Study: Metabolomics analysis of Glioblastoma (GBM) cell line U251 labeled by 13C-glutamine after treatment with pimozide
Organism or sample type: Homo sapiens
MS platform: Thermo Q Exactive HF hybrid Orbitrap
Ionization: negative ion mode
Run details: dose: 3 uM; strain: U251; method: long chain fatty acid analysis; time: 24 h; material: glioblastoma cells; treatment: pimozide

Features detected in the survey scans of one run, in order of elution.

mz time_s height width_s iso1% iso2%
578.362 729 1.1e5 2 - -
532.332 729 1.4e5 2 - -
388.307 729 1.1e5 2 - -
467.312 729 1.0e5 2 - -
479.277 729 9.3e4 4 - -
229.199 729 1.6e5 3 - -
323.145 729 1.2e5 3 - -
354.302 729 9.9e4 3 - -
428.285 729 1.3e5 2 - -
397.307 729 9.1e4 1 - -
276.160 729 2.8e5 3 - -
273.186 729 2.1e5 3 17 -
748.553 730 9.0e4 2 - -
323.260 730 2.1e5 3 - -
377.200 730 9.6e4 3 - -
539.371 730 2.9e5 3 - -
445.297 730 1.6e5 3 20 -
585.390 731 3.5e5 3 - -
196.026 731 1.3e5 4 - -
520.348 731 4.0e5 3 29 -
554.326 731 2.9e5 3 32 -
612.389 731 2.6e5 4 - -
477.343 731 3.1e5 3 30 -
327.254 731 2.6e5 3 16 -
351.255 731 1.5e5 3 - -
580.271 731 1.6e5 3 25 -
613.393 732 9.7e4 4 - -
558.335 732 1.9e5 5 32 -
371.291 732 1.0e5 3 - -
640.294 732 5.1e5 5 41 13
650.367 732 4.9e5 5 - -
556.269 732 2.3e5 4 - -
772.554 732 1.7e5 2 47 -
402.359 732 1.1e5 2 - -
563.345 733 6.2e5 3 33 -
664.376 733 2.5e5 3 30 -
300.263 733 1.5e5 3 - -
204.814 733 9.3e4 1 - -
416.375 733 1.0e5 3 - -
577.361 733 5.6e5 3 35 -
414.268 733 2.1e5 3 - -
381.247 733 2.3e5 3 - -
264.160 733 1.4e5 3 - -
370.260 734 3.8e5 3 - -
656.395 734 1.7e5 2 37 -
433.244 734 1.4e5 6 - -
294.244 734 1.1e5 2 - -
706.432 734 1.2e5 9 45 -
550.278 734 9.6e4 1 - -
642.379 734 2.3e5 3 41 -
692.416 734 2.0e5 8 - -
433.311 734 1.4e5 3 36 -
398.312 734 3.0e5 3 27 -
425.110 734 8.8e4 10 - -
575.283 734 1.1e5 3 38 -
407.189 735 1.1e5 10 - -
561.267 735 1.4e5 3 29 -
460.303 735 1.3e5 3 - -
497.233 735 1.6e5 2 - -
393.172 735 1.4e5 10 26 -
521.289 735 1.2e5 3 - -
570.286 735 1.1e5 5 - -
384.277 735 2.4e5 5 16 -
506.288 735 3.6e5 4 29 -
476.314 735 2.0e5 5 - -
349.206 735 1.9e5 6 21 -
545.279 736 1.1e5 3 - -
405.286 736 2.7e5 3 28 -
419.302 736 2.0e5 3 29 -
319.228 736 1.9e5 3 - -
699.248 736 1.9e5 4 - -
681.327 736 1.8e5 5 - -
667.309 736 1.7e5 5 - -
186.114 736 1.2e5 15 - -
388.156 736 9.6e4 3 - -
617.359 736 1.1e5 5 - -
521.337 736 9.7e4 3 - -
550.272 736 1.5e5 5 36 -
226.190 737 3.0e5 3 14 -
370.145 737 1.0e5 3 - -
700.249 737 8.7e4 4 - -
385.307 737 9.0e4 4 - -
494.325 738 1.3e5 3 31 -
397.260 738 1.2e5 3 - -
411.276 738 1.0e5 3 - -
392.282 738 9.2e4 3 - -
438.269 738 4.1e5 3 29 12
650.442 738 3.5e5 3 38 -
621.306 738 1.1e5 12 - -
625.328 738 6.4e5 9 20 -
430.297 738 1.8e5 3 - -
666.401 738 1.5e5 7 39 -
591.379 738 1.1e5 3 37 -
648.390 738 9.6e4 3 46 -
416.281 738 3.3e5 3 32 -
666.308 738 1.2e5 4 - -
676.379 738 1.1e5 3 - -
506.361 738 1.2e5 7 - -
598.315 739 4.1e5 6 - -
505.354 739 3.0e5 3 - -
705.326 739 1.5e5 8 - -
680.417 739 1.4e5 7 - -
283.228 739 1.2e5 5 - -
431.292 739 5.2e5 3 26 4
519.369 739 5.0e5 3 37 10
691.310 739 1.3e5 8 - -
311.169 739 1.3e5 12 - -
452.284 739 9.2e4 3 - -
647.322 740 5.3e5 4 34 -
339.220 740 8.9e4 3 - -
435.311 741 1.2e5 3 29 -
521.332 741 1.9e5 3 - -
535.349 741 1.8e5 3 34 -
248.080 742 6.1e5 5 - -
271.192 742 1.7e5 4 - -
333.220 742 1.2e5 4 - -
673.340 742 4.9e5 2 39 11
577.276 742 3.4e5 3 23 -
548.431 742 1.1e5 3 38 -
695.344 742 3.5e5 3 39 -
497.167 742 3.1e5 5 - -
591.292 742 3.1e5 3 30 -
515.309 742 1.8e5 3 - -
248.582 742 1.7e5 5 - -
723.247 742 1.5e5 9 43 -
347.259 742 1.3e5 3 15 -
606.381 742 1.1e5 3 - -
513.302 743 4.2e5 3 23 -
466.330 743 2.3e5 3 - -
521.278 743 1.7e5 5 - -
692.415 743 1.2e5 4 - -
342.247 743 1.2e5 11 - -
341.212 743 9.0e4 3 - -
511.183 744 9.0e4 4 34 -
523.288 744 2.4e5 16 - -
519.406 744 2.2e5 3 31 -
321.244 744 1.2e5 6 - -
336.255 744 9.5e4 2 - -
625.228 744 1.7e5 10 - -
255.088 744 2.3e5 6 38 -
659.230 744 1.6e5 2 42 -
251.202 744 1.4e5 4 - -
508.341 744 1.0e5 3 - -
647.321 745 4.9e5 2 32 -
456.243 745 4.7e5 3 27 -
637.337 745 4.1e5 2 33 -
633.215 745 3.1e5 2 37 -
527.307 745 2.8e5 16 - -
505.389 745 2.2e5 3 32 -
545.289 745 1.3e5 2 - -
400.307 745 1.1e5 3 - -
459.230 745 1.1e5 3 27 -
381.247 745 4.7e5 3 26 -
495.272 745 4.5e5 6 33 -
421.296 745 2.7e5 3 26 -
402.323 745 1.7e5 3 19 -
370.260 745 1.1e5 2 - -
629.332 745 9.9e4 9 - -
554.290 745 9.8e4 2 - -
377.273 745 9.6e4 3 31 -
299.015 745 8.8e4 16 - -
607.217 745 1.3e5 5 - -
477.262 745 1.0e5 2 - -
637.234 745 8.9e4 4 - -
285.243 745 3.7e5 3 22 -
370.145 745 9.2e4 6 - -
606.215 745 2.9e5 3 - -
564.205 745 2.2e5 3 38 -
508.298 745 9.0e4 2 - -
691.655 746 9.4e4 8 - -
537.308 746 3.6e5 4 - -
340.203 746 1.2e5 8 - -
323.259 746 1.5e5 3 - -
539.317 746 1.0e5 2 - -
459.349 746 1.0e5 2 - -
615.380 746 2.1e5 3 41 -
564.294 746 1.2e5 3 - -
636.232 746 9.2e4 2 - -
558.357 746 9.1e4 1 - -
593.339 746 1.2e5 3 - -
700.383 747 1.1e5 3 - -
635.232 747 2.2e5 4 - -
550.277 747 3.9e5 5 34 -
690.311 747 1.4e5 3 - -
478.294 747 2.5e5 3 - -
229.200 747 9.4e4 2 - -
668.312 747 1.6e5 10 - -
449.135 747 9.5e4 2 - -
466.329 747 3.3e5 3 - -
438.199 747 1.1e5 3 - -
520.304 748 2.7e5 5 - -
397.259 748 1.6e5 3 22 -
615.317 748 1.3e5 9 21 -
681.326 748 6.4e5 7 31 -
597.306 748 5.1e5 11 - -
667.309 748 4.7e5 10 - -
697.249 748 1.1e5 2 - -
519.370 748 4.5e5 3 42 -
624.227 748 4.5e5 10 - -
505.354 748 2.2e5 3 - -
216.854 748 1.2e5 3 - -
437.266 748 9.9e4 4 - -
411.274 748 1.5e5 3 - -
579.204 748 1.3e5 4 - -
436.253 748 1.7e5 4 - -
603.332 748 1.6e5 9 - -
464.315 749 3.1e5 3 30 -
323.145 749 1.1e5 3 - -
315.255 749 2.2e5 4 15 -
307.195 749 6.5e5 12 18 -
606.378 749 1.3e5 2 - -
387.098 749 1.9e5 3 39 14
433.102 750 1.8e5 3 - -
475.343 750 2.3e5 3 31 -
461.327 750 6.5e5 3 32 4
547.297 750 2.0e5 1 - -
650.401 750 9.2e4 3 - -
417.328 750 8.8e4 2 - -
622.372 751 1.5e5 3 - -
626.316 751 1.5e5 3 52 -
551.384 751 3.7e5 3 30 -
494.362 751 1.7e5 3 29 -
398.328 751 9.2e4 3 - -
356.281 751 2.2e5 3 - -
556.307 751 2.1e5 5 35 -
283.001 751 8.8e4 2 - -
680.417 751 9.1e4 6 - -
493.258 752 1.0e5 6 - -
345.245 752 2.6e5 3 - -
359.300 752 2.0e5 3 - -
576.321 752 1.7e5 10 - -
374.263 752 1.0e5 2 - -
341.281 752 1.3e5 2 - -
299.260 752 5.7e5 3 - -
427.307 753 3.3e5 3 33 -
359.243 753 1.4e5 3 - -
300.263 753 1.1e5 3 - -
358.239 753 5.6e5 3 - -
636.388 753 1.9e5 5 - -
367.286 753 1.6e5 5 - -
447.333 753 3.7e5 6 - -
413.291 753 1.9e5 3 31 -
370.145 753 1.7e5 3 19 -
638.405 753 1.4e5 4 48 -
433.317 754 4.5e5 5 27 -
497.287 754 2.6e5 24 - -
662.367 754 1.8e5 4 39 -
263.202 754 1.6e5 3 - -
676.382 754 3.3e5 4 36 -
592.383 754 2.4e5 4 - -
448.336 754 9.6e4 3 - -
534.356 754 2.7e5 3 32 -
323.144 754 1.7e5 3 - -
249.186 754 9.1e4 3 - -
479.278 755 3.9e5 18 26 -
275.202 755 3.6e5 3 19 -
666.309 755 3.2e5 4 - -
417.322 755 2.5e5 3 29 -
410.292 755 1.0e5 2 - -
403.307 755 3.0e5 3 28 -
584.349 755 1.4e5 4 - -
650.441 755 1.1e5 1 31 -
546.319 755 9.8e4 1 - -
650.442 756 1.2e5 1 - -
476.279 756 2.9e5 19 - -
435.211 756 1.8e5 4 21 -
546.323 756 2.1e5 2 25 -
564.241 757 3.8e5 3 39 -
467.323 757 1.4e5 3 - -
374.263 757 6.7e5 3 - -
651.344 757 4.1e5 13 27 -
375.266 757 3.7e5 3 17 -
532.301 757 3.3e5 3 29 -
363.231 757 1.4e5 2 - -
390.286 757 9.9e4 3 - -
370.260 757 2.0e5 3 33 -
391.289 757 1.6e5 3 16 -
377.274 757 1.6e5 3 - -
235.002 757 9.3e4 10 - -
637.337 758 1.2e5 10 - -
356.281 758 1.2e5 4 - -
492.346 758 1.1e5 3 - -
225.186 758 1.3e5 4 - -
429.286 759 2.0e5 3 27 -
624.300 759 1.2e5 3 - -
372.160 759 1.9e5 3 24 -
634.370 759 1.6e5 3 - -
563.381 760 6.5e5 9 34 10
494.324 760 2.1e5 3 - -
410.291 760 1.8e5 3 - -
468.207 760 1.7e5 3 35 -
415.323 760 3.5e5 3 32 -
620.399 761 8.6e4 2 - -
403.307 761 2.4e5 3 27 -
537.309 761 8.9e4 7 - -
539.318 761 2.2e5 15 - -
417.322 761 2.1e5 3 - -
375.276 761 1.3e5 3 28 -
321.244 761 2.9e5 4 - -
415.272 762 1.5e5 3 - -
361.260 762 1.1e5 3 29 -
588.330 762 1.3e5 7 - -
431.301 762 1.6e5 4 26 -
445.317 762 1.3e5 3 - -
283.228 762 1.4e5 4 - -
579.390 763 3.3e5 3 35 -
597.396 763 1.5e5 5 25 -
509.348 763 9.4e4 3 - -
582.378 763 7.1e5 5 35 -
550.315 763 7.1e5 11 31 -
666.437 763 9.3e4 6 - -
652.421 763 1.6e5 6 36 -
489.359 763 4.4e5 3 36 9
503.374 764 5.7e5 3 37 -
680.417 764 8.7e4 6 - -
676.383 764 1.0e5 3 - -
610.403 765 1.0e5 3 - -
591.379 765 8.8e4 4 - -
628.421 765 5.1e5 3 37 8
642.437 765 3.3e5 3 34 -
692.416 765 1.1e5 7 - -
559.305 765 6.1e5 8 36 -
376.253 765 1.1e5 3 - -
644.394 765 9.4e4 3 41 -
562.354 765 9.3e4 7 - -
598.315 766 3.7e5 7 - -
407.263 766 1.4e5 3 26 -
532.341 766 1.3e5 3 32 -
626.343 766 1.5e5 16 - -
295.228 766 3.4e5 3 20 -
447.333 767 3.6e5 3 27 -
690.442 767 1.1e5 3 39 -
434.293 767 1.0e5 3 - -
227.202 767 5.6e5 4 16 -
625.338 767 4.7e5 16 - -
433.318 767 4.3e5 4 24 -
478.330 768 5.0e5 3 28 -
323.260 768 2.4e5 3 24 -
269.212 768 1.6e5 4 22 -
392.281 768 9.2e4 3 - -
398.328 768 2.2e5 5 26 -
412.344 768 1.5e5 5 - -
747.433 768 1.2e5 3 53 -
733.418 768 1.2e5 3 - -
305.212 768 1.2e5 3 - -
556.343 768 9.8e4 3 - -
717.520 768 9.1e4 3 45 -
519.369 769 1.3e5 3 37 -
505.351 769 9.3e4 3 - -
370.260 769 1.1e5 3 - -
634.411 769 1.2e5 3 44 -
620.397 769 1.7e5 3 38 -
255.175 770 5.1e5 3 20 -
429.286 770 3.9e5 3 32 -
579.464 770 1.3e5 2 46 -
372.989 770 9.3e4 11 - -
333.205 770 2.8e5 3 - -
695.565 770 1.9e5 2 53 28
319.190 771 4.0e5 3 - -
259.229 771 1.5e5 3 - -
257.222 771 4.3e5 3 13 -
486.359 771 9.1e4 3 38 -
297.208 771 3.5e5 3 21 -
494.325 771 3.2e5 3 30 -
503.412 771 2.2e5 2 - -
358.973 771 1.2e5 11 - -
644.395 771 1.1e5 4 40 -
435.334 771 5.5e5 3 - -
421.318 772 6.7e5 3 27 6
436.337 772 1.5e5 3 - -
407.262 772 2.5e5 4 - -
580.400 773 2.0e5 4 35 -
543.463 773 1.3e5 2 38 -
309.191 773 9.0e4 5 - -
371.153 773 9.3e4 3 - -
325.275 774 1.4e5 9 21 -
354.151 774 1.3e5 4 - -
375.276 774 1.3e5 3 26 -
596.394 774 5.6e5 3 - -
361.260 774 1.1e5 3 - -
597.397 775 1.8e5 3 - -
455.269 775 3.4e5 6 27 7
492.345 776 3.7e5 3 31 -
477.359 776 2.4e5 3 33 -
673.339 776 2.2e5 7 36 -
706.432 776 1.5e5 12 45 -
646.372 776 1.2e5 3 45 -
491.374 776 1.9e5 3 25 -
376.258 776 1.2e5 3 - -
375.254 777 4.4e5 3 - -
418.296 777 1.3e5 3 - -
301.218 777 9.8e4 3 - -
421.293 777 9.4e4 3 - -
285.244 777 1.5e5 6 - -
341.270 777 4.3e5 3 24 -
481.401 778 3.9e5 3 33 -
303.197 778 1.2e5 3 23 -
581.327 778 8.7e4 3 - -
490.330 779 4.8e5 5 28 -
269.212 779 2.1e5 4 - -
